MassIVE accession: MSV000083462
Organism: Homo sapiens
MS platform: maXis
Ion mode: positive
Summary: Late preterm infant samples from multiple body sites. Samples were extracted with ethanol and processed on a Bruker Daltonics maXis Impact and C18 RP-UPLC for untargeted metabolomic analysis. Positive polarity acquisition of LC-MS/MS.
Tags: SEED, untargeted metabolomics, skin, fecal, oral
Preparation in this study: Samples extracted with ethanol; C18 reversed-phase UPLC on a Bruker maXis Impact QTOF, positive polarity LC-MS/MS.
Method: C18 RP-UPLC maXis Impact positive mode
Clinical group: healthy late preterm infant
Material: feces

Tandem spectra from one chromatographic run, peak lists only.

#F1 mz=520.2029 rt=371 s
       mz rel. int.
-------------------
 105.0308        10
 149.0553       100
 150.0581        10
 193.0798         8

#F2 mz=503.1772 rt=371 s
       mz rel. int.
-------------------
 105.0309        13
 149.0554       100
 150.0588        10

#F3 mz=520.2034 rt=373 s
       mz rel. int.
-------------------
 105.0306        12
 149.0556       100
 150.0589        10
 184.0681        30
 193.0811         6
 337.1165         4
 517.2941         5

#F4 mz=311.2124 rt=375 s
       mz rel. int.
-------------------
 105.0303        39
 122.9811         4
 140.9914         5
 149.0551       100
 149.0923         6
 247.1978         9
 293.2026        16

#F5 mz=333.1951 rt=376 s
       mz rel. int.
-------------------
 105.0304        31
 149.0551       100
 150.0596        10
 215.0153         5

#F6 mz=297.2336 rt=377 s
       mz rel. int.
-------------------
  79.0527         9
  81.0688        12
  83.0847        11
  93.0671         8
  95.0825        19
  97.0984         7
 105.0668         7
 107.0822        14
 109.0979        10
 121.0978         8
 252.2613        51
 264.2611        38
 282.2710       100
 283.2764         7

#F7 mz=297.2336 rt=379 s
       mz rel. int.
-------------------
  79.0528        15
  81.0675        24
  83.0760         9
  91.0503        12
  93.0680        23
  95.0835        24
 107.0833        15
 121.0976        21
 135.1137        13
 178.9955         9
 215.0163        10
 252.2607        43
 264.2624        35
 282.2703       100

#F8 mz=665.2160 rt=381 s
       mz rel. int.
-------------------
 337.0948        62
 338.0991        13
 351.1100       100
 352.1134        23

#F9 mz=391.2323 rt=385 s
       mz rel. int.
-------------------
  85.0273         7
 105.0315         6
 107.0837         4
 149.0540         5
 215.0085         6
 335.2112         5
 391.2329       100

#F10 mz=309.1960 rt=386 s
       mz rel. int.
-------------------
  93.0670         5
 105.0296        14
 109.0979         4
 119.0813         5
 123.0402        20
 135.0749         6
 149.0540        12
 165.0856        89
 165.1200         4
 166.0878        10
 179.1001        14
 179.1361         5
 193.1157       100
 194.1207        12

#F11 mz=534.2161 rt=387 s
       mz rel. int.
-------------------
 105.0301         9
 149.0547       100
 150.0582         9
 193.0799        10

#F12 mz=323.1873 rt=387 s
       mz rel. int.
-------------------
 109.0013        11
 136.9953       100
 155.0056        11

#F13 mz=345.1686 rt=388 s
       mz rel. int.
-------------------
 105.0294        73
 106.0333         5
 149.0563         3
 163.0698        73
 164.0728        13
 215.0390        11
 233.0456        14
 289.1074        45
 290.1108         5
 345.1700       100

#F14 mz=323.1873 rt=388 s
       mz rel. int.
-------------------
 109.0011        10
 136.9953       100
 155.0048        12
 211.0655         5

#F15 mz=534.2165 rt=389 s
       mz rel. int.
-------------------
 105.0299         9
 113.0568         4
 149.0549       100
 150.0580        13
 193.0782         9
 531.3471         4

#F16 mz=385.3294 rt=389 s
       mz rel. int.
-------------------
  84.0781       100
 105.0309         9
 109.0605         8
 109.0992         6
 112.0730         5
 129.0955         7
 130.0813        72
 131.0823         8
 147.1074        35
 149.0543         6
 213.1563         5
 322.2978         6
 385.3300        23

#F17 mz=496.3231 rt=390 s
       mz rel. int.
-------------------
  86.0939         4
 104.1033        24
 124.9954         7
 184.0668       100
 185.0698         6
 313.2634         5
 496.3227        17

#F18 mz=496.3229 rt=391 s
       mz rel. int.
-------------------
  86.0940         6
 104.1034        26
 124.9951         7
 184.0668       100
 185.0700         6
 313.2634         5
 496.3233        17

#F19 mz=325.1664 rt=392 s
       mz rel. int.
-------------------
  98.9814        41
 109.0004         5
 110.9802        24
 136.9948        37
 138.9745        48
 155.0042         6
 156.9843       100
 213.0430         5

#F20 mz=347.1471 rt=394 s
       mz rel. int.
-------------------
 105.0298       100
 106.0334        28
 107.0374        13
 136.0471        10
 149.0534        12
 163.0680        36
 164.0733        24
 165.0736         7
 178.9981        10
 197.0055        19
 215.0148        27
 235.0279        12
 291.0910        12
 345.1679         8

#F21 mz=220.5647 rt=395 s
       mz rel. int.
-------------------
  77.0372        12
  93.0670         5
  95.0469        17
 105.0302        86
 106.0335        11
 116.9969         5
 132.9682         6
 150.9792        34
 160.9840        18
 168.9882        21
 178.9952        46
 197.0035        70
 215.0146       100
 216.0187        13

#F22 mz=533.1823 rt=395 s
       mz rel. int.
-------------------
 105.0297        84
 106.0333         6
 163.0691        71
 164.0730         9
 197.0044         6
 215.0141        11
 359.0677         4
 362.1146        86
 363.1176        10
 399.0974         9
 503.1192       100
 504.1225        30
 505.1243         7
 521.1286        13

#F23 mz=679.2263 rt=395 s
       mz rel. int.
-------------------
 337.0919       100
 338.0952        19
 365.1223        61
 366.1251        14

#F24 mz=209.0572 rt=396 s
       mz rel. int.
-------------------
  56.9660         7
  77.0311         5
  95.0463        19
 105.0303       100
 106.0298         6
 149.0548        15
 178.9951        17
 185.0436         6
 196.9802         5
 197.0050        41

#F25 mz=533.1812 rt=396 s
       mz rel. int.
-------------------
 105.0294       100
 106.0327         7
 163.0692        74
 164.0726         9
 197.0051         9
 215.0144        15
 359.0680         5
 362.1140        75
 363.1161        11
 399.0957        12
 503.1183        96
 504.1219        29
 505.1214         7
 521.1292        11

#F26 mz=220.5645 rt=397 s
       mz rel. int.
-------------------
  77.0358        10
  95.0450        26
 105.0301        82
 150.9784        37
 151.9822         4
 160.9833        13
 168.9897        13
 178.9948        32
 197.0056        78
 198.0107         4
 215.0142       100
 219.0073         4

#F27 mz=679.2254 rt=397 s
       mz rel. int.
-------------------
 337.0920       100
 338.0954        19
 365.1223        59
 366.1261        12

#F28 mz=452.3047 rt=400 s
       mz rel. int.
-------------------
  89.0567        23
 101.0926        10
 107.0664        12
 111.0397        16
 145.1159        26
 155.0643       100
 156.0677        10
 157.0797        24
 163.1269        48
 173.0742        18
 217.0974        16
 255.1489        17
 261.1229        10
 317.1842        23

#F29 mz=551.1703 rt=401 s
       mz rel. int.
-------------------
 105.0297        12
 149.0540       100
 150.0574        10
 193.0784         7

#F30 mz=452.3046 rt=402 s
       mz rel. int.
-------------------
  89.0574        24
 105.0286        12
 107.0667         7
 111.0386        11
 145.1168        17
 149.0535        13
 155.0651       100
 157.0795        15
 163.1267        37
 173.0730        24
 217.0977        17
 255.1465        12
 317.1861        21
 331.1372        20
